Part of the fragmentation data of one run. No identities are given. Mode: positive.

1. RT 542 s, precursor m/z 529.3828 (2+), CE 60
80.055 [4]
85.102 [11]
87.045 [25]
89.060 [100]
92.302 [13]
92.308 [4]
102.068 [3]
133.086 [36]
177.112 [7]
183.070 [3]
187.325 [4]
201.708 [3]
297.711 [3]
301.852 [3]
502.984 [3]
565.724 [3]
806.102 [4]
1024.294 [4]

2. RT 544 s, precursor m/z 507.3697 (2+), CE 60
71.087 [16]
73.029 [36]
80.055 [2]
85.102 [12]
87.045 [18]
89.060 [100]
90.064 [2]
92.301 [3]
92.306 [4]
97.102 [2]
102.068 [2]
131.071 [2]
133.086 [44]
175.095 [2]
177.112 [15]
192.837 [2]
261.460 [2]
773.622 [2]

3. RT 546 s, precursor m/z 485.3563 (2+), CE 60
71.086 [19]
73.029 [31]
73.066 [7]
80.055 [4]
85.029 [2]
85.102 [12]
87.045 [20]
89.060 [100]
92.304 [8]
97.102 [2]
102.068 [3]
124.081 [2]
133.086 [42]
164.104 [2]
177.112 [10]
447.348 [2]
596.578 [2]
944.707 [2]

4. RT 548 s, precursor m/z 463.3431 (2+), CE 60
67.055 [2]
71.086 [22]
73.029 [39]
73.066 [6]
80.055 [2]
85.102 [10]
87.045 [15]
89.060 [100]
90.064 [2]
92.305 [6]
102.068 [3]
107.071 [2]
124.081 [3]
133.086 [38]
155.099 [3]
175.096 [2]
177.112 [16]
239.150 [2]

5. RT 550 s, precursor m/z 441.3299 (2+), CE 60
67.055 [10]
69.071 [11]
71.086 [22]
73.029 [35]
81.071 [16]
85.102 [11]
87.045 [16]
89.060 [100]
91.055 [7]
93.070 [9]
95.086 [24]
98.985 [85]
105.070 [10]
107.086 [10]
119.086 [9]
133.086 [39]
155.011 [38]
177.112 [12]

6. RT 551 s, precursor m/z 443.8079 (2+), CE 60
67.055 [9]
69.071 [12]
71.086 [32]
81.071 [35]
89.060 [100]
91.055 [9]
92.306 [28]
93.070 [12]
95.086 [11]
98.985 [15]
119.086 [10]
133.086 [28]
151.075 [12]
525.287 [30]
569.315 [14]
613.341 [19]
737.488 [8]
869.573 [11]

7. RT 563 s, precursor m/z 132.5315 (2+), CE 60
59.931 [8]
88.005 [13]
89.003 [100]
89.504 [6]
90.001 [6]
97.010 [12]
97.512 [7]
98.008 [90]
98.509 [6]
99.006 [6]
100.511 [39]
107.013 [7]
109.516 [12]
112.018 [6]
115.964 [15]
117.960 [74]
118.968 [24]
135.970 [24]

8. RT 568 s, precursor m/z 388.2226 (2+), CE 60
59.050 [91]
87.045 [58]
92.303 [28]
105.070 [6]
118.066 [10]
130.065 [11]
131.073 [6]
146.097 [100]
147.099 [5]
158.096 [6]
180.129 [36]
180.629 [7]
189.134 [5]
210.284 [5]
232.151 [7]
319.219 [37]
365.221 [6]
423.260 [7]

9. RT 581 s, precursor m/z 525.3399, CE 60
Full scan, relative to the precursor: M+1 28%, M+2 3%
57.071 [2]
73.029 [5]
97.867 [2]
495.235 [3]
525.340 [100]

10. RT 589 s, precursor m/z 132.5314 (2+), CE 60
59.931 [9]
88.005 [16]
89.003 [99]
89.504 [6]
90.001 [8]
97.010 [15]
97.512 [9]
98.008 [100]
98.509 [7]
99.006 [6]
100.511 [39]
107.013 [10]
109.516 [11]
115.964 [17]
117.960 [84]
118.968 [28]
119.958 [6]
135.970 [26]

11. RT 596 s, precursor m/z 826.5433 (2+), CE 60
133.086 [22]
177.112 [5]
228.263 [3]
288.503 [3]
309.279 [100]
310.284 [4]
388.361 [3]
393.132 [4]
418.604 [3]
694.096 [5]
826.549 [14]
1291.958 [5]

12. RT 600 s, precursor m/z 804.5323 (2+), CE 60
111.044 [3]
115.003 [2]
115.646 [2]
130.951 [2]
132.811 [1]
133.086 [25]
135.118 [2]
137.060 [2]
139.451 [2]
140.397 [2]
152.067 [2]
157.088 [2]
160.178 [2]
177.112 [5]
309.279 [100]
310.282 [6]
339.113 [3]
755.442 [4]

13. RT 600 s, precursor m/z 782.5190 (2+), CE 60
109.102 [2]
111.044 [5]
113.060 [3]
121.102 [4]
125.000 [7]
133.086 [24]
151.529 [2]
177.112 [8]
184.074 [26]
292.331 [3]
309.279 [100]
310.282 [26]
357.915 [3]
365.123 [4]
746.312 [4]
778.881 [4]
782.525 [6]
802.863 [4]

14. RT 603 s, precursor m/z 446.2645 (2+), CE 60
87.045 [53]
91.054 [8]
92.304 [11]
106.066 [10]
117.058 [9]
118.066 [21]
130.066 [18]
131.073 [11]
132.080 [8]
144.081 [13]
146.097 [100]
147.101 [9]
158.097 [11]
180.128 [68]
180.630 [19]
204.139 [19]
232.153 [21]
319.218 [38]

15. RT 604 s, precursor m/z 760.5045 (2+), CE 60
106.547 [4]
107.086 [5]
111.044 [8]
113.060 [4]
133.086 [31]
137.060 [5]
177.113 [5]
184.074 [4]
248.406 [3]
309.279 [100]
310.283 [12]
360.423 [4]
520.925 [4]
557.877 [4]
757.883 [4]
1493.303 [4]

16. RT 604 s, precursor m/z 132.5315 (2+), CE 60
59.931 [9]
88.005 [12]
88.507 [5]
89.003 [94]
89.504 [7]
90.001 [6]
97.010 [13]
97.512 [9]
98.008 [100]
98.509 [7]
99.006 [5]
100.511 [31]
107.013 [10]
109.516 [10]
115.964 [15]
117.960 [80]
118.968 [24]
135.970 [23]

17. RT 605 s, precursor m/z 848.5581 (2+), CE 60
131.070 [2]
133.086 [20]
155.071 [2]
177.112 [4]
201.809 [2]
248.321 [2]
297.863 [3]
309.279 [100]
310.282 [17]
1136.721 [4]
1192.659 [4]
1260.811 [4]

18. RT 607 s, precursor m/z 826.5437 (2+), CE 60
117.435 [2]
133.086 [20]
150.834 [2]
164.200 [2]
165.497 [2]
175.199 [3]
212.750 [3]
220.209 [3]
309.279 [100]
310.283 [6]
363.094 [4]
375.659 [3]
409.020 [3]
433.958 [4]

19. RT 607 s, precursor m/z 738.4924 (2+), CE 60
107.086 [5]
111.045 [5]
118.839 [4]
125.797 [4]
128.430 [5]
133.086 [25]
143.886 [5]
191.866 [4]
274.530 [5]
309.279 [100]
310.283 [27]
738.503 [22]
744.323 [5]
1180.773 [6]

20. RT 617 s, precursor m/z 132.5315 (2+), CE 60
59.931 [9]
88.005 [14]
89.003 [93]
89.504 [6]
97.010 [16]
97.512 [8]
98.008 [100]
98.509 [9]
99.007 [7]
100.511 [30]
107.013 [15]
109.516 [12]
115.965 [16]
117.960 [82]
118.968 [28]
119.957 [5]
135.970 [25]
140.975 [6]

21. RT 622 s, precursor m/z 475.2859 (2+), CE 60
87.045 [49]
91.055 [18]
106.066 [11]
118.065 [16]
130.066 [12]
131.073 [9]
132.081 [11]
144.081 [10]
145.089 [14]
146.097 [100]
158.097 [16]
180.128 [52]
180.630 [19]
203.130 [11]
204.139 [17]
232.152 [27]
319.216 [48]
423.265 [14]

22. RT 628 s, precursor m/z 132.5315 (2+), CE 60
59.931 [7]
88.005 [11]
88.507 [6]
89.003 [87]
89.503 [7]
90.001 [8]
97.010 [15]
97.512 [6]
98.008 [100]
98.509 [7]
99.006 [7]
100.511 [33]
107.013 [12]
109.516 [15]
115.965 [13]
117.960 [71]
118.968 [21]
135.970 [19]

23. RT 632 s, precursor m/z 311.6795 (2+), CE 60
55.019 [74]
55.055 [82]
57.071 [92]
67.055 [100]
69.071 [79]
79.055 [57]
81.071 [80]
83.050 [24]
91.055 [30]
92.301 [28]
92.307 [51]
93.070 [71]
95.086 [52]
105.070 [23]
109.102 [49]
153.055 [17]
209.119 [25]
237.112 [23]

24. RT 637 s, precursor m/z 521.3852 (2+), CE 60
73.029 [28]
73.066 [3]
80.055 [3]
85.102 [13]
87.045 [18]
89.060 [100]
92.303 [12]
92.308 [4]
102.068 [5]
117.092 [3]
124.081 [3]
133.086 [40]
146.095 [3]
155.099 [3]
177.113 [12]
317.183 [3]
412.463 [3]
493.842 [3]

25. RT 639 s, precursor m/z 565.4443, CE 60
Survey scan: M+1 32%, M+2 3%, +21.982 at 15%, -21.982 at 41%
54.066 [2]
293.208 [28]
295.223 [26]
526.819 [4]
565.445 [100]

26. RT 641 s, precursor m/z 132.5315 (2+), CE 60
59.931 [8]
88.005 [12]
88.507 [6]
89.003 [90]
89.503 [5]
90.001 [5]
97.010 [15]
97.512 [8]
98.008 [100]
98.509 [8]
99.006 [6]
100.511 [36]
107.013 [13]
109.516 [13]
115.965 [14]
117.960 [79]
118.968 [25]
135.970 [23]

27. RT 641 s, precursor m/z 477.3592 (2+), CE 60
71.086 [19]
73.029 [28]
73.066 [8]
80.055 [4]
85.102 [13]
87.045 [16]
89.060 [100]
92.305 [8]
102.068 [6]
117.091 [2]
124.081 [3]
131.070 [3]
133.086 [36]
146.094 [3]
177.112 [14]
185.708 [2]
454.379 [2]
684.600 [2]

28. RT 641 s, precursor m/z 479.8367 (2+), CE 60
69.071 [7]
71.086 [26]
73.066 [7]
85.102 [8]
87.045 [6]
89.060 [100]
92.302 [13]
133.086 [29]
177.112 [16]
525.287 [19]
569.313 [23]
613.342 [27]
657.364 [28]
701.392 [17]
721.504 [15]
745.415 [8]
765.533 [12]
941.648 [11]

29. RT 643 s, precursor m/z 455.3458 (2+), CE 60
69.071 [3]
71.086 [21]
73.029 [31]
73.066 [4]
80.055 [7]
83.086 [2]
85.102 [9]
87.045 [15]
89.060 [100]
91.055 [2]
92.306 [9]
99.027 [3]
102.068 [2]
117.091 [2]
133.086 [48]
141.073 [4]
177.112 [13]
314.160 [2]

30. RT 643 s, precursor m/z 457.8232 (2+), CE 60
67.055 [12]
69.071 [15]
71.086 [27]
81.071 [13]
85.102 [16]
89.060 [100]
92.305 [12]
93.071 [7]
109.102 [13]
133.086 [26]
177.112 [16]
481.263 [14]
525.287 [27]
569.315 [29]
613.343 [27]
657.367 [12]
701.390 [13]
897.607 [7]

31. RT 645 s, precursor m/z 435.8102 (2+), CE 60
67.055 [9]
69.071 [9]
71.086 [50]
85.102 [12]
89.060 [100]
92.302 [13]
123.044 [14]
133.086 [14]
177.112 [13]
200.237 [28]
218.154 [38]
481.263 [28]
525.291 [46]
569.316 [37]
613.341 [25]
657.370 [27]
853.580 [31]
854.585 [13]

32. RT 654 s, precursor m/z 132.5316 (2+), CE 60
59.931 [9]
88.005 [12]
89.003 [87]
90.001 [6]
97.010 [12]
97.512 [7]
98.008 [100]
98.509 [8]
99.007 [7]
100.511 [32]
107.013 [13]
109.516 [16]
115.965 [15]
117.960 [76]
118.968 [22]
119.958 [6]
135.970 [22]
140.976 [6]

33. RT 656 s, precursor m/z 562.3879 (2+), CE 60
81.071 [5]
83.050 [5]
83.086 [3]
85.102 [3]
87.045 [17]
89.060 [34]
92.302 [10]
92.308 [5]
95.086 [13]
99.045 [15]
109.101 [3]
111.045 [8]
133.086 [16]
283.263 [100]
284.267 [14]
307.262 [3]
646.872 [3]
1011.933 [3]

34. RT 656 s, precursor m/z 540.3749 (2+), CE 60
81.071 [7]
83.050 [7]
83.086 [2]
85.102 [3]
87.045 [18]
89.060 [35]
92.304 [5]
95.086 [11]
97.102 [2]
99.045 [12]
109.102 [2]
111.044 [5]
125.060 [1]
133.086 [15]
155.070 [4]
177.112 [4]
283.263 [100]
284.267 [12]

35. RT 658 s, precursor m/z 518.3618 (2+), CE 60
73.029 [6]
79.055 [4]
81.034 [2]
81.071 [9]
83.050 [6]
83.086 [2]
85.102 [5]
87.045 [20]
89.060 [35]
92.305 [2]
95.086 [11]
99.045 [13]
109.101 [2]
111.045 [7]
133.086 [16]
155.071 [6]
283.263 [100]
284.266 [15]

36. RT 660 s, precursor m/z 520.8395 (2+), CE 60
81.071 [10]
83.086 [5]
89.060 [17]
95.086 [9]
99.045 [9]
109.101 [5]
123.630 [5]
133.087 [5]
283.263 [100]
284.267 [8]
479.239 [5]
568.114 [5]
741.388 [63]
742.387 [24]
785.407 [20]
824.241 [5]
991.775 [5]
995.239 [6]

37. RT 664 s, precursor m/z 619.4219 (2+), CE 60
87.045 [20]
89.060 [29]
91.055 [3]
92.302 [11]
93.070 [5]
95.050 [3]
95.086 [14]
97.102 [3]
99.045 [17]
109.102 [4]
111.045 [4]
126.387 [3]
133.086 [16]
135.118 [3]
309.279 [100]
310.282 [12]
553.102 [3]
911.281 [3]

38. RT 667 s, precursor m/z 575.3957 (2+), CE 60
81.071 [58]
83.050 [12]
83.086 [13]
87.045 [25]
89.060 [46]
91.055 [16]
92.306 [9]
93.071 [21]
95.050 [10]
95.086 [37]
99.044 [20]
105.071 [12]
107.086 [10]
109.102 [11]
121.101 [9]
133.086 [21]
309.279 [100]
310.282 [19]

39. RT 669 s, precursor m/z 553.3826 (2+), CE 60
79.055 [13]
81.071 [19]
83.050 [9]
83.086 [12]
87.045 [22]
89.060 [36]
92.302 [3]
93.071 [11]
95.086 [14]
99.045 [19]
109.102 [5]
111.045 [10]
125.060 [6]
133.086 [23]
155.070 [3]
309.279 [100]
309.315 [3]
310.282 [17]

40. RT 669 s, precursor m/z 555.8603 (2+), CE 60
79.055 [16]
81.071 [30]
83.086 [16]
87.045 [10]
89.060 [29]
92.303 [12]
93.070 [14]
95.086 [17]
97.102 [5]
99.045 [25]
309.279 [99]
310.282 [13]
785.414 [100]
786.415 [29]
829.433 [31]
873.553 [11]
917.576 [13]
1093.680 [10]

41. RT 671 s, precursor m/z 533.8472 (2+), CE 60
79.055 [15]
81.071 [28]
83.086 [18]
87.044 [10]
89.060 [15]
93.071 [15]
95.086 [19]
97.102 [10]
99.045 [16]
309.279 [100]
310.282 [15]
741.388 [96]
742.392 [34]
785.410 [31]
829.524 [10]
873.547 [12]
917.574 [10]
1049.654 [11]

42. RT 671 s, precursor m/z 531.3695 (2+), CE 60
79.055 [16]
81.071 [23]
83.050 [8]
83.086 [14]
87.045 [29]
89.060 [56]
93.070 [10]
95.086 [20]
97.102 [9]
99.045 [28]
109.102 [8]
111.044 [8]
121.101 [5]
133.086 [21]
135.117 [5]
155.070 [4]
309.279 [100]
310.283 [16]

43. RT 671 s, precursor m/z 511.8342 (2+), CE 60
73.029 [13]
79.055 [22]
81.071 [37]
83.086 [15]
89.060 [40]
93.070 [15]
95.086 [24]
99.044 [19]
133.086 [17]
309.279 [85]
310.282 [18]
697.360 [100]
698.368 [28]
741.387 [53]
742.389 [20]
829.527 [16]
873.554 [13]
1005.630 [22]

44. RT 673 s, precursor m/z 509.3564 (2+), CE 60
79.055 [18]
81.071 [28]
83.050 [14]
83.086 [15]
87.045 [33]
89.060 [55]
92.306 [6]
93.070 [17]
95.086 [21]
97.102 [10]
99.045 [19]
109.102 [4]
111.044 [6]
121.102 [5]
133.086 [20]
309.279 [100]
310.282 [14]
368.869 [4]

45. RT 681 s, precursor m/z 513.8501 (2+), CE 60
73.029 [10]
79.055 [14]
81.071 [36]
83.086 [17]
87.045 [27]
89.060 [41]
92.303 [40]
92.308 [12]
93.071 [14]
309.279 [94]
310.284 [18]
361.213 [10]
496.473 [16]
701.393 [100]
702.398 [18]
745.417 [46]
988.498 [10]
1005.629 [34]

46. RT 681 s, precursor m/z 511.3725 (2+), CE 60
79.055 [7]
81.071 [30]
83.086 [19]
89.060 [69]
92.305 [17]
93.070 [10]
95.086 [25]
97.102 [7]
99.044 [7]
133.086 [31]
250.471 [6]
309.280 [100]
310.283 [11]
404.136 [6]
416.499 [6]
697.364 [13]
741.384 [10]
762.362 [7]

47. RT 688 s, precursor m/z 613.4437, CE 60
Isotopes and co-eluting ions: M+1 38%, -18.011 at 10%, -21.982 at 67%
58.978 [3]
59.050 [3]
70.017 [3]
73.029 [3]
81.071 [3]
91.058 [3]
107.967 [3]
169.066 [4]
335.219 [4]
343.706 [4]
613.444 [100]

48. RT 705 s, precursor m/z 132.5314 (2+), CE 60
59.931 [8]
88.005 [13]
88.507 [9]
89.003 [100]
89.504 [7]
97.010 [14]
97.512 [8]
98.008 [91]
98.509 [8]
99.006 [6]
100.511 [43]
107.013 [8]
109.516 [12]
112.018 [6]
115.964 [16]
117.960 [82]
118.968 [25]
135.970 [22]

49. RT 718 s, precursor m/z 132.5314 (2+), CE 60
59.931 [8]
88.005 [11]
89.003 [79]
89.504 [6]
90.001 [5]
97.010 [16]
97.512 [8]
98.008 [100]
98.509 [7]
99.007 [7]
100.511 [30]
107.013 [11]
109.516 [13]
115.964 [13]
117.960 [73]
118.968 [24]
135.970 [23]
140.976 [6]

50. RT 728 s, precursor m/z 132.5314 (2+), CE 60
59.931 [10]
88.005 [14]
88.507 [9]
89.003 [91]
89.503 [6]
97.010 [15]
97.512 [8]
98.008 [100]
98.509 [9]
99.006 [6]
100.511 [39]
107.013 [11]
109.516 [13]
115.965 [15]
117.960 [84]
118.968 [25]
119.958 [6]
135.970 [24]

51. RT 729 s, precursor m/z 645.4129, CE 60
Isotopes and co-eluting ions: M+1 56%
50.922 [39]
57.071 [81]
58.049 [41]
59.050 [99]
71.086 [49]
87.045 [98]
89.060 [87]
327.230 [77]
541.440 [50]
552.088 [65]
645.407 [100]

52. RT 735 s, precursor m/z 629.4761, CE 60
62.991 [7]
73.048 [20]
79.022 [6]
91.058 [100]
92.057 [6]
114.074 [6]
225.044 [31]
226.044 [8]
227.022 [26]
228.021 [5]
266.998 [6]
268.979 [5]
283.030 [8]
285.010 [9]
286.011 [5]
356.069 [5]
552.166 [5]
629.475 [19]

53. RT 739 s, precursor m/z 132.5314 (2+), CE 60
59.931 [10]
88.005 [11]
88.508 [5]
89.003 [76]
90.001 [9]
97.010 [14]
97.512 [9]
98.008 [100]
98.508 [10]
99.007 [8]
100.511 [33]
107.013 [13]
109.516 [11]
115.964 [14]
117.960 [82]
118.968 [29]
135.970 [27]
140.976 [5]

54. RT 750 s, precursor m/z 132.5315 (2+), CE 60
59.931 [7]
88.005 [13]
88.507 [7]
89.003 [95]
89.504 [7]
97.010 [17]
97.512 [7]
98.008 [100]
98.509 [10]
99.006 [7]
100.511 [41]
107.013 [12]
109.516 [16]
115.965 [15]
117.960 [84]
118.968 [28]
119.958 [6]
135.970 [24]

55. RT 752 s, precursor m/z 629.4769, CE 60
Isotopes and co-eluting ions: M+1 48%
67.958 [18]
162.958 [20]
520.900 [22]
629.474 [100]

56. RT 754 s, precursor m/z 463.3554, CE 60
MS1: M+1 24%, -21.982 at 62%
57.071 [27]
60.062 [24]
65.964 [25]
89.061 [30]
113.886 [25]
200.237 [48]
438.941 [31]
463.354 [100]

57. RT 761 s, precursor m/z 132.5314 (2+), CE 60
59.931 [8]
88.005 [17]
88.507 [7]
89.003 [98]
89.504 [8]
90.001 [6]
97.010 [13]
97.512 [6]
98.008 [100]
98.509 [8]
100.511 [42]
107.013 [10]
109.516 [11]
112.018 [6]
115.964 [15]
117.960 [80]
118.968 [24]
135.970 [26]

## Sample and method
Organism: Rattus norvegicus
MS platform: Thermo Q Exactive Orbitrap
Health: healthy control
Treatment: normal saline (control)
Material: feces
Sample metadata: concentration: 0.90%; duration: 2 weeks
Data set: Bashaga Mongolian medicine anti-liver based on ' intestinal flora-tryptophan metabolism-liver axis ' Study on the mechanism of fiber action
